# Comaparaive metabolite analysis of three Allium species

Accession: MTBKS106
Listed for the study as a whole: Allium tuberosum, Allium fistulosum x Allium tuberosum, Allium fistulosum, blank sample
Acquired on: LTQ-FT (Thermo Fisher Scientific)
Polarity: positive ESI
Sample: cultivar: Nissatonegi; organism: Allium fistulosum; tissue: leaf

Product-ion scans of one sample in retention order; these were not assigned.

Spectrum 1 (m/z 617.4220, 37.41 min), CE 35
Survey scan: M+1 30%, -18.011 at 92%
mz,int
525.3923,100
599.4391,22
221.1331,10
581.5377,6
364.2354,5
225.2561,5
598.8381,4
299.3037,4
233.2913,4
543.3576,4
235.1096,3
391.2941,3
203.0966,3
511.4526,3
507.4525,3
563.3606,3
459.3646,3
209.2591,2
485.1295,2
207.1524,2
359.3340,2
377.3577,2
261.2552,2
573.0118,2
431.3187,2
247.2102,2
285.1682,2
287.3423,2
572.1435,2
409.3286,2
273.2563,2
559.4440,2
387.2350,2
395.3943,1
419.3380,1
472.3967,1

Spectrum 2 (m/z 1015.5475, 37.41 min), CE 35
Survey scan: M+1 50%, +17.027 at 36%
mz,int
976.3876,100
829.3436,54
1014.0317,54
839.6768,52
762.5292,50
761.6796,45
907.6279,43
938.5338,38
997.4211,38
968.5000,36
971.4656,30
970.3582,29
748.0550,28
613.2831,27
790.6155,27
667.8107,23
630.9861,20
953.3350,17
773.0636,17
443.4497,16
999.3793,15
903.7546,14
1001.0737,14
638.9293,14
659.4060,14
868.9943,14
372.9909,12
998.4122,11
422.4339,11
736.0891,8
922.7045,8
1000.1044,5

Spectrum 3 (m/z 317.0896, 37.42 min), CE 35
mz,int
298.3317,100
131.1111,79
260.9800,73
299.3278,56
271.2999,34
288.3560,29
113.0959,28
262.0876,26
294.7767,22
234.0911,20
272.8384,20
227.1158,20
301.8321,19
253.0984,16
241.1505,15
203.1513,14
129.1342,14
279.0035,13
309.0404,13
287.2931,12
258.1453,12
296.9288,11
178.1779,11
163.0695,11
223.2737,10
291.2975,8
290.1376,8
189.0945,7
193.0903,7
162.0417,7
209.2342,7
121.1063,7
191.0261,6
150.9118,6
167.1414,6
191.9570,6

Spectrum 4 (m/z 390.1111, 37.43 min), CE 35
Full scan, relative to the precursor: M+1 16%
mz,int
307.9504,100
372.1960,71
371.1745,45
344.3564,24
375.0144,23
321.7921,20
380.7581,20
327.0408,20
375.9179,20
164.1047,18
346.0121,17
358.2656,15
361.0049,14
298.2089,12
366.2809,11
299.2826,11
348.7533,10
165.1052,10
300.2272,10
334.2556,9
303.0616,9
301.3532,8
367.0213,8
307.1896,8
339.2966,7
362.6531,6
326.2886,6
386.8840,6
331.0356,5
258.8878,5
354.0136,4
255.1889,4
297.1763,4
363.3408,4
310.2639,4
374.1713,4

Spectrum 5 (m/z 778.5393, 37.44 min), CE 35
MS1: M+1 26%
mz,int
500.5458,100
484.0033,63
760.7122,56
412.9678,55
732.0031,54
760.0337,52
518.4038,50
444.2974,49
704.1339,46
630.5959,44
503.2040,39
709.3997,36
534.9094,35
687.8636,34
332.3393,34
719.9254,33
430.2206,32
557.0014,32
633.3416,32
281.1269,30
597.3073,30
670.3912,29
513.1887,27
478.0715,26
664.1767,26
741.2568,25
722.7541,25
615.9903,24
586.2817,23
507.9814,20
689.2537,20
745.5911,20
463.1836,20
339.3423,19
325.9288,19
702.2939,19

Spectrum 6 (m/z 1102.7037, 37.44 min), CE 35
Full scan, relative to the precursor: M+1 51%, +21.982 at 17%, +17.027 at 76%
mz,int
665.2726,100
666.3104,62
1084.6230,29
485.3101,25
647.2460,24
486.3271,20
1044.5895,17
648.3787,15
1083.6306,15
607.2682,10
608.4032,10
1043.3997,9
892.4601,8
339.2644,8
893.3925,7
891.4508,7
971.5551,6
391.3843,5
746.5029,4
599.3737,4
835.4164,4
638.5955,4
372.2750,3
745.2957,3
357.2037,3
515.2532,3
632.2418,3
504.3425,3
970.5903,3
392.2740,3
834.5393,2
874.8130,2
619.3603,2
989.5361,2
536.4844,2
487.3401,2

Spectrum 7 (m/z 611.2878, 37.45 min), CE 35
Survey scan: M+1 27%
mz,int
398.2248,100
449.2231,87
397.2397,45
448.2140,41
578.3273,34
450.2124,20
399.2577,18
195.0726,14
437.2325,13
366.2781,13
579.3250,10
369.2398,9
436.3480,8
196.0728,6
236.0891,6
365.2538,6
593.1371,5
368.1955,5
237.2008,4
435.2614,3
592.2295,3
381.3710,3
414.3698,3
174.1092,3
438.1892,2
370.2085,2
405.3981,2
337.1826,2
224.1437,2
367.2725,2
338.3521,2
349.2354,1
334.3485,1
434.2929,1
353.1219,1
560.3195,1

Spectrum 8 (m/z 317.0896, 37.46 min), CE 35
mz,int
298.2446,100
131.0548,60
280.3132,38
260.9967,37
309.2390,28
227.0997,22
273.0598,19
271.3401,17
289.1286,15
274.1063,14
299.1103,14
262.0214,11
106.1366,9
279.0936,8
301.0656,8
247.1728,7
277.1517,7
209.2067,7
275.2917,6
299.8872,6
312.3896,6
276.1493,5
135.0718,5
169.1083,4
259.1723,4
218.9979,4
150.0534,4
175.1943,4
201.0273,3
313.7928,3
283.0506,3
197.0071,3
266.2398,3
235.2803,3
293.2739,3
254.9151,3

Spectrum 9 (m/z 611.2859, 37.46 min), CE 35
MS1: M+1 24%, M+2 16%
mz,int
398.2678,100
449.2393,92
448.2520,44
397.2511,44
578.2568,29
450.2244,18
399.2448,16
195.1076,14
437.2191,11
366.1716,10
579.2955,10
369.1833,8
436.1967,6
196.0782,6
236.1572,6
593.2247,5
365.2442,5
237.2394,5
368.2007,5
592.3033,4
367.3051,3
435.2517,3
438.1874,2
174.1208,2
561.2387,2
414.2956,2
381.2401,2
192.2014,2
224.1337,2
349.2504,2
337.2659,2
370.3328,1
355.1971,1
413.1955,1
225.1955,1
581.2745,1

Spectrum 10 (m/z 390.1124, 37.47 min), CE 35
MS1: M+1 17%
mz,int
308.0378,100
372.3633,75
321.8823,59
380.7276,32
263.2238,26
224.1791,24
343.1028,23
375.9436,22
384.4432,20
333.8986,18
358.9371,18
297.6727,17
354.2764,17
337.3240,17
373.9539,13
349.1433,13
204.2024,12
366.7575,12
387.9550,12
368.3213,12
387.0491,11
344.0852,11
324.3374,10
315.0132,10
182.9944,10
291.0566,9
335.0296,8
143.9988,8
381.7154,8
214.9690,7
177.9085,7
302.2079,7
197.1259,7
361.3664,6
247.8315,6
171.2140,6

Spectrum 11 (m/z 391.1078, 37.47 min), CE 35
mz,int
373.3079,100
376.1288,62
372.4560,56
349.7958,29
341.2390,21
346.1987,17
375.1023,17
318.0949,15
164.0431,15
347.2122,14
300.9143,14
334.0682,13
342.1533,13
365.7586,13
363.1497,12
355.2184,12
336.0245,12
323.1610,11
291.1555,11
280.2026,11
333.1278,11
299.1534,10
335.2541,10
237.1184,9
381.3860,9
186.1130,9
377.0169,9
327.1783,8
345.2200,8
377.8034,8
148.9238,8
344.3241,8
332.3064,8
356.0740,8
176.9077,7
374.3112,7

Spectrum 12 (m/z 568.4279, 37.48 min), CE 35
mz,int
476.2724,100
338.2092,68
370.9437,68
355.0985,18
430.4382,14
550.1392,13
223.0720,8
225.2064,8
518.6858,8
207.1147,6
337.3216,6
323.3384,6
458.4162,6
201.2371,6
429.3135,5
185.2085,5
197.1605,5
415.3779,5
267.1015,5
187.1768,5
189.1051,5
297.1980,5
277.2458,5
211.2111,5
283.2849,4
199.2503,4
265.2556,4
261.2576,4
237.1120,4
279.1798,4
255.3089,4
169.1181,4
195.2496,4
177.1853,4
551.1638,3
549.3875,3

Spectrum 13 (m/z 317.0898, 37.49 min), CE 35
mz,int
131.0860,100
261.1077,95
298.2300,83
226.9406,72
299.2317,55
271.3008,49
273.0146,48
274.0231,42
307.9807,35
262.2444,32
113.1541,25
275.0780,24
216.1679,20
145.0282,17
253.2977,16
302.0201,15
195.0306,15
275.9542,15
279.0692,14
106.0971,14
137.1522,14
315.3621,13
259.1665,13
243.2242,12
291.0992,12
256.7988,11
154.9532,11
285.0998,10
165.0560,10
237.2292,10
247.2156,9
270.1070,8
169.1271,8
197.0312,8
200.9795,8
284.2520,8

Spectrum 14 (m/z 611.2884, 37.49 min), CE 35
mz,int
398.2503,100
449.2142,93
448.2135,42
397.2975,41
578.2021,30
450.2324,18
399.2736,17
437.1454,13
195.1275,11
579.2410,11
366.2529,11
369.2798,8
365.2719,6
196.2026,5
436.1664,5
236.1102,5
593.2961,4
368.2817,4
237.0841,4
592.3198,3
367.4219,3
435.1378,2
174.1506,2
354.1375,2
224.2372,2
438.2175,2
561.3672,2
225.1984,2
414.3527,2
434.1031,1
338.2220,1
581.1133,1
380.1417,1
175.1298,1
582.2444,1
337.2960,1

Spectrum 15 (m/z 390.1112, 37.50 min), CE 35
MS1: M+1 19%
mz,int
308.0383,100
372.3773,41
371.6710,41
344.0128,30
164.1584,21
375.0124,19
343.2096,17
373.3820,15
354.1297,12
302.8992,11
318.2034,10
386.8790,10
309.6756,9
375.9718,8
358.1830,8
331.1175,8
197.0791,7
296.8419,7
349.0972,7
364.8329,7
322.1634,6
358.9878,6
283.1469,6
333.9575,6
382.1809,6
335.1337,6
291.2282,5
225.2461,5
297.7820,5
331.9450,5
166.0872,5
189.8418,4
307.0163,4
164.9225,4
362.3145,4
263.8672,4

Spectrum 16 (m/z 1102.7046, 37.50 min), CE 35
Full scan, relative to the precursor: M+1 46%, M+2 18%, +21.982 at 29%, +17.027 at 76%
mz,int
665.2370,100
666.2985,88
1084.6221,37
647.2557,33
1044.5176,24
648.2280,22
1083.6721,19
485.2394,18
486.2241,18
892.3322,12
607.3569,11
893.3770,10
339.1098,9
1043.5854,7
504.2914,7
487.2918,6
835.4408,6
536.2535,5
1074.6023,5
608.3076,5
391.2714,4
372.2725,4
632.3449,4
971.6252,4
746.4158,4
970.6157,4
834.3011,4
514.2023,4
599.4785,3
989.5413,3
633.1854,3
875.4835,3
874.6042,3
598.4856,3
988.5315,3
505.2790,2

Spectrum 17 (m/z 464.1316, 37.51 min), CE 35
mz,int
422.8309,100
446.3137,93
445.2727,60
454.7911,59
399.9230,47
440.1104,34
195.1278,27
428.3291,26
209.1482,23
288.1625,23
432.2465,19
359.0701,18
406.9129,17
347.0443,15
449.0648,15
365.0160,14
226.9894,14
287.1290,13
290.8370,11
404.9355,11
301.2763,11
308.0557,11
347.9633,10
421.3305,10
418.3276,10
394.0825,10
134.9701,10
370.8866,9
372.1230,9
327.8937,8
354.3751,8
281.2522,8
194.1516,8
403.4402,7
389.7533,7
208.0568,7

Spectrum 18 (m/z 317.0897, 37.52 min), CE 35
mz,int
298.3545,100
261.0596,33
131.1074,32
299.2181,28
271.1186,22
289.0266,14
278.9684,13
274.0763,13
309.0176,13
226.9231,12
275.9033,12
247.2600,10
262.1765,9
301.8900,9
253.0308,8
189.2251,7
190.9568,6
273.3163,6
160.9908,5
258.7897,5
151.1990,4
315.1047,4
160.1846,4
296.8733,4
237.1758,4
175.0186,4
212.1395,4
232.0685,4
285.1487,3
213.1317,3
195.1319,3
274.9796,3
162.0397,3
187.0723,3
125.0951,2
234.2768,2

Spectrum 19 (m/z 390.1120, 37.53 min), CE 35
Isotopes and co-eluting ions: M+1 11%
mz,int
307.9960,100
372.3882,42
374.8701,24
380.8420,23
322.1442,14
382.2646,12
254.9424,11
344.1845,11
346.9030,11
345.7652,9
164.1590,8
316.0568,8
356.8319,6
263.2572,6
297.9525,6
166.1384,5
165.1730,5
361.3368,5
280.2245,5
136.9273,4
251.0830,4
309.1882,4
303.1979,4
289.0807,4
341.1818,4
349.2387,4
306.2709,3
279.0850,3
299.8993,3
296.9581,3
336.2326,3
301.1215,3
375.9585,3
364.9433,3
363.0806,3
226.9381,3

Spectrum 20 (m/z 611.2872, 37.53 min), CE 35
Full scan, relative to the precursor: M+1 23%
mz,int
449.2416,100
398.2543,95
448.1934,44
397.2557,42
578.2240,33
450.2416,20
399.2827,14
437.1616,14
195.1198,12
366.2449,10
369.2446,9
579.2277,9
196.2064,7
236.2407,7
436.1822,7
593.3300,5
368.2023,4
365.1965,4
592.3217,4
237.2368,4
435.2263,2
367.2109,2
225.2356,2
561.4749,2
438.1655,2
191.9826,2
370.1968,2
174.1747,2
349.3190,2
354.2231,2
224.1398,2
337.2594,2
434.2498,1
414.3287,1
581.2623,1
405.1468,1

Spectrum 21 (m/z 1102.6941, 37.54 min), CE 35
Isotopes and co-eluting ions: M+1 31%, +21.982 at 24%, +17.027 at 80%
mz,int
666.2831,100
665.2800,98
1084.5967,49
648.2605,32
647.3198,29
1044.3406,27
485.2674,20
486.2128,20
892.3575,15
339.2937,10
891.3242,9
607.3477,8
893.2521,8
989.5051,7
1083.4700,6
487.1623,6
1043.2708,6
504.1836,6
391.3176,6
971.3879,5
599.1106,5
970.4252,5
619.3021,5
876.4020,5
608.3317,5
505.3345,4
514.3392,4
988.5881,4
859.6487,4
746.4333,3
835.4377,3
632.4611,3
633.4214,3
745.3404,3
834.3558,3
874.2889,3

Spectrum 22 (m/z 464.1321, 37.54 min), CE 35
mz,int
446.1062,100
422.8343,91
445.3854,81
440.1798,63
194.8941,41
454.8332,36
400.1743,36
288.0337,35
456.4377,34
421.4859,28
209.0416,27
427.3830,27
441.8380,25
365.2253,23
208.1538,20
418.3655,18
408.7647,17
385.1250,17
441.0377,16
197.9935,15
196.0041,14
227.1661,13
386.1186,12
149.1118,12
223.0356,11
405.2384,11
320.6561,10
449.0244,10
328.8243,10
433.0699,9
435.2697,9
212.2439,8
297.9957,8
371.1600,8
193.2126,7
207.1704,7

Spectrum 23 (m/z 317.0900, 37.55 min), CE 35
mz,int
298.3735,100
130.9740,58
260.9824,32
227.0195,27
280.3446,21
113.1171,21
299.2712,20
273.1467,20
275.7420,19
252.9610,17
271.2749,15
289.1613,12
195.2123,11
273.9365,10
176.9658,10
288.0682,9
278.0585,7
263.2617,7
261.9217,6
276.9662,6
293.7985,5
259.0934,5
290.1254,4
285.7714,4
249.0995,4
137.0885,4
105.0917,4
147.1100,4
284.8900,4
187.0994,4
100.9629,3
222.8580,3
149.0674,3
251.1276,3
239.2878,3
305.0067,3

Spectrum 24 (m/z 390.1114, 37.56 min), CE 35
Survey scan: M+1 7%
mz,int
308.0994,100
372.2983,73
371.3545,38
358.3463,34
321.8791,28
375.8473,27
375.0681,26
344.0696,25
164.0695,24
362.7633,13
345.2378,10
236.0070,10
348.9514,9
175.0658,9
319.0680,9
355.6658,9
346.1984,9
334.3341,8
239.7963,8
223.0981,8
284.2213,8
302.2250,8
162.0943,7
353.8781,7
374.0232,6
304.2417,6
212.2278,5
364.9389,5
233.8930,5
382.6614,5
332.7064,5
320.8506,5
231.2246,4
298.0585,4
254.8165,4
309.2261,4

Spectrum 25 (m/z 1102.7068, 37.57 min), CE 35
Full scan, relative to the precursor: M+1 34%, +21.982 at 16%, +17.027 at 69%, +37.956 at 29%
mz,int
665.3132,100
666.2635,96
1044.5414,39
1084.7134,33
647.2758,30
648.3468,29
486.2861,18
485.2394,17
1083.4998,13
608.4376,11
892.6938,9
989.4045,9
607.3165,9
1043.3938,7
893.4452,7
339.3209,7
971.4961,6
487.1366,5
515.1689,5
746.3159,5
637.6897,4
357.0576,4
632.1885,4
891.7600,4
537.1638,4
1074.5388,4
876.1426,4
391.2267,3
536.1868,3
340.0942,3
514.1174,3
372.1813,3
598.4473,3
713.5498,3
504.4477,3
1076.0813,3

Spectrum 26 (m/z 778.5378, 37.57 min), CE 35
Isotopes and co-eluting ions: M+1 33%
mz,int
413.1320,100
761.0737,46
760.2695,44
500.4938,43
518.2993,33
759.0405,30
698.3849,25
629.7667,23
444.1572,23
749.4429,22
687.9163,21
632.7478,20
731.9453,19
750.7146,18
645.2757,18
712.7283,17
764.0331,16
702.5629,16
720.0981,15
633.9133,13
579.2958,13
704.4963,12
533.8760,11
416.1090,11
742.0965,11
505.4333,11
535.1435,11
735.4969,10
616.7189,10
761.9644,10
429.1923,10
556.1815,10
460.9740,10
567.4369,9
557.0035,9
361.1158,9

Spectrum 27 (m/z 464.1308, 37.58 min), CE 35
mz,int
422.9147,100
446.3583,92
209.1782,39
344.9356,37
193.0482,37
411.6730,31
448.7644,30
428.3018,28
195.0173,27
447.1530,27
287.9407,24
441.3602,22
455.2842,21
223.0152,21
400.1031,20
435.9634,18
210.0933,18
422.1611,18
217.8743,17
381.0410,17
364.8173,17
316.6674,16
184.1123,14
287.1202,14
252.3119,12
439.9399,11
333.3164,10
430.0508,10
428.9560,10
456.7424,10
282.2437,9
265.7914,9
371.8734,8
223.9796,8
388.9820,8
194.0649,8

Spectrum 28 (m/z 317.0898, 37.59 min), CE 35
mz,int
131.1608,100
298.2130,74
261.0112,58
271.2227,51
226.9188,46
273.2003,29
299.2107,24
163.1403,23
175.1979,13
128.9366,13
308.3690,12
270.0630,12
259.0151,11
253.1124,11
292.0189,11
137.0733,10
145.1087,10
276.0849,9
257.2132,9
243.9034,9
195.0526,9
274.2413,8
278.7872,8
280.2332,8
209.2500,7
220.9402,7
301.1500,7
243.1120,7
214.2596,7
284.1895,6
289.0489,6
242.1791,6
287.2291,6
167.9112,5
254.7694,5
146.9923,5

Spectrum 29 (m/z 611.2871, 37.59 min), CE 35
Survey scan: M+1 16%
mz,int
398.2422,100
449.2358,92
448.2581,45
397.2516,37
578.2719,30
450.1956,20
399.2443,16
437.2075,14
366.2429,13
195.0358,13
369.2335,9
436.1990,6
579.3121,6
368.1837,6
593.3133,6
196.0966,5
236.1032,5
367.2659,5
365.3281,5
237.2174,4
592.4353,3
435.2883,3
561.2991,2
349.2144,2
577.3145,2
354.2348,2
224.1762,2
434.3672,2
174.1994,2
215.1008,1
192.2393,1
337.2091,1
225.2297,1
438.1930,1
355.3295,1
560.3492,1

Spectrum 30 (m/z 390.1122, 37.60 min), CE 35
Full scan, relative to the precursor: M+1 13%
mz,int
307.9243,100
372.1514,60
375.1111,17
371.4140,17
344.1122,17
382.8481,16
375.9832,12
321.9593,11
331.2493,10
276.1970,10
348.7180,10
333.0062,9
382.2009,9
338.2003,8
330.1392,8
366.9582,8
386.9232,7
291.2882,7
373.0262,7
298.1705,7
385.9632,7
347.2209,7
317.8451,6
269.2748,6
360.2429,6
363.8241,6
271.0815,6
354.2077,6
315.7214,5
343.0665,5
176.1928,5
344.9560,5
347.8932,5
358.2327,5
361.6998,4
324.1809,4

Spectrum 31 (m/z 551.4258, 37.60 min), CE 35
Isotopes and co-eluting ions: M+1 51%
mz,int
533.3976,100
324.2285,50
495.0947,50
429.3365,25
209.1944,20
389.7252,18
411.2225,18
253.2852,17
211.1209,16
361.1570,16
197.2354,14
345.2513,13
183.2119,13
265.3162,12
321.3453,12
263.2507,12
359.3969,11
399.4226,11
221.1469,11
403.3333,11
299.0482,10
223.1927,10
373.4133,10
279.1193,10
460.9400,9
398.1251,9
210.1955,9
187.1154,9
471.5013,9
357.2885,9
315.3821,9
185.1809,9
319.1951,9
241.2616,9
307.2576,9
453.3599,9

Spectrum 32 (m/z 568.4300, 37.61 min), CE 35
mz,int
476.2263,100
338.2213,84
371.0559,60
355.0983,27
430.2532,14
550.3010,14
209.1165,11
223.1384,10
429.2849,9
251.3139,9
323.3750,9
211.1144,7
458.4620,7
281.2468,7
305.2377,7
283.2357,7
518.8669,7
261.2534,6
397.1848,6
175.1678,6
183.1901,6
235.0640,6
237.2450,6
291.2333,6
267.2870,5
370.3041,5
171.0592,5
193.1169,5
191.1376,5
201.1865,5
347.2203,4
375.1409,4
362.3151,4
263.1386,4
247.1981,4
225.2131,4

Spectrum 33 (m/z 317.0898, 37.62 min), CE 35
mz,int
131.1434,100
227.0507,45
261.0167,39
280.2116,26
251.1125,22
262.2634,22
315.2206,20
112.9980,20
273.1823,20
299.2225,19
253.0457,17
97.0928,15
271.2794,14
194.9140,13
254.9120,13
289.0165,13
175.1108,10
274.2288,10
240.9360,9
279.0269,9
308.0149,8
268.0818,8
223.2414,8
187.0016,7
163.1690,7
243.0945,7
288.1571,6
302.2250,6
317.0875,6
294.2133,5
291.0098,5
275.9724,5
129.0771,5
297.1363,4
267.3007,4
269.2712,4

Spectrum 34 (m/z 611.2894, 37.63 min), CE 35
mz,int
449.2303,100
398.2377,99
397.2568,44
448.2321,40
578.2932,35
450.2031,20
399.2372,16
366.2321,13
437.3257,12
195.0883,12
369.2200,10
436.4016,8
368.1818,7
579.2401,7
236.1035,6
196.1042,5
365.2859,5
593.2521,5
435.4601,4
592.2711,4
237.1949,4
367.1330,3
337.2139,2
438.2462,2
370.2969,2
224.1693,2
174.1626,2
381.2982,2
405.2974,2
561.4954,2
414.2802,2
380.3519,1
354.1714,1
175.1955,1
434.1969,1
338.3196,1

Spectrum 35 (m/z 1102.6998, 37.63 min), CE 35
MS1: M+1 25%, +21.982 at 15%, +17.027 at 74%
mz,int
665.2815,100
666.3917,98
1084.6616,39
647.2835,31
648.2689,25
1044.4192,23
485.2958,22
486.2392,17
892.4355,16
1083.6538,13
608.3994,9
339.2253,9
971.3838,9
1043.4667,8
989.0631,8
504.1478,7
607.5457,7
893.4615,5
989.7490,5
514.1639,5
875.3937,5
746.3556,4
633.3715,4
1074.4287,4
834.6665,4
487.1632,4
970.4341,4
632.1385,4
391.0953,3
874.4658,3
372.2703,3
619.3657,3
357.1475,3
747.2510,3
505.3008,3
515.2581,3

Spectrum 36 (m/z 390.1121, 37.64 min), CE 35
mz,int
308.0337,100
372.3349,52
322.1176,22
371.2723,19
376.2614,16
264.1206,15
334.9525,14
164.1639,13
374.8587,12
331.4060,10
344.2587,10
345.9023,9
359.9327,9
343.1191,8
341.9373,7
325.9150,7
226.0495,7
309.9194,6
364.2768,6
296.2225,6
268.1687,6
380.6870,5
319.7926,5
193.9378,5
257.2450,5
325.2230,4
237.0600,4
232.1894,4
240.1802,4
327.1367,4
268.9819,4
177.8961,4
146.1677,4
284.7310,4
348.1484,4
386.7377,4

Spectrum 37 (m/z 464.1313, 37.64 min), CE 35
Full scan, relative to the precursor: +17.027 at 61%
mz,int
446.1791,100
422.9525,70
417.9426,55
454.8767,53
448.9368,48
422.2028,34
347.2357,31
372.0890,29
445.1941,29
447.8264,27
420.0311,27
288.3175,24
195.0400,24
406.0851,23
416.4305,23
409.1471,23
374.9713,20
413.6728,19
428.1634,19
410.1449,19
193.0623,19
226.8391,18
209.1261,17
432.2375,17
459.3078,17
427.3912,17
412.4654,15
376.9241,15
282.3479,14
358.1398,14
442.1160,13
425.8436,11
420.9570,11
334.0027,11
440.3965,10
287.1965,10

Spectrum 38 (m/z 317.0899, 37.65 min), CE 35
mz,int
298.2421,100
131.0976,89
299.3186,68
261.0856,59
227.0383,58
308.0393,39
309.0366,32
273.2930,24
128.9066,22
195.1640,20
271.2270,19
274.0205,18
257.3240,15
255.1962,15
252.8888,14
276.0182,13
288.2310,12
259.2382,12
262.1096,11
274.9489,11
278.9654,11
302.1051,11
203.0710,11
113.1431,10
306.0554,10
219.2081,9
106.1223,9
245.1872,8
289.1308,8
143.1852,7
265.2151,7
105.0412,7
263.2288,7
281.2368,7
178.0493,6
137.0096,6

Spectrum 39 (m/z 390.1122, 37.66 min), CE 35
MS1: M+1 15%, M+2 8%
mz,int
307.9422,100
372.3188,37
374.9273,21
321.8256,16
330.3753,15
165.1404,13
344.2171,11
363.8727,10
164.1627,10
334.9526,9
256.7216,9
380.7524,9
351.2640,8
354.1704,8
363.1619,7
339.3386,7
327.1788,7
305.1929,6
352.1493,6
291.3055,6
376.1311,5
373.1737,5
197.2278,5
357.0097,5
302.2952,5
132.9553,5
298.0239,4
331.2100,4
188.9635,4
248.1465,4
303.0216,4
253.3163,4
311.9678,4
350.2130,4
140.0646,3
368.3622,3

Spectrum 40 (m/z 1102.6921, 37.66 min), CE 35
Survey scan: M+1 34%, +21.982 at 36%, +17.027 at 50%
mz,int
665.2170,100
666.2644,61
1084.7480,28
647.3213,26
485.3385,19
648.3049,19
1083.7241,19
486.3371,17
1044.6171,13
607.2686,12
892.3517,9
1043.3776,9
339.1646,8
632.4575,6
875.2838,6
391.3115,5
536.2712,5
893.3389,5
971.6194,4
970.4210,4
1044.0107,4
514.1158,4
989.5759,4
891.4933,3
487.3585,3
608.4679,3
746.1780,3
988.2621,3
598.4193,3
745.1414,3
392.2768,3
834.4937,3
637.3712,3
504.3600,2
515.3663,2
859.6252,2
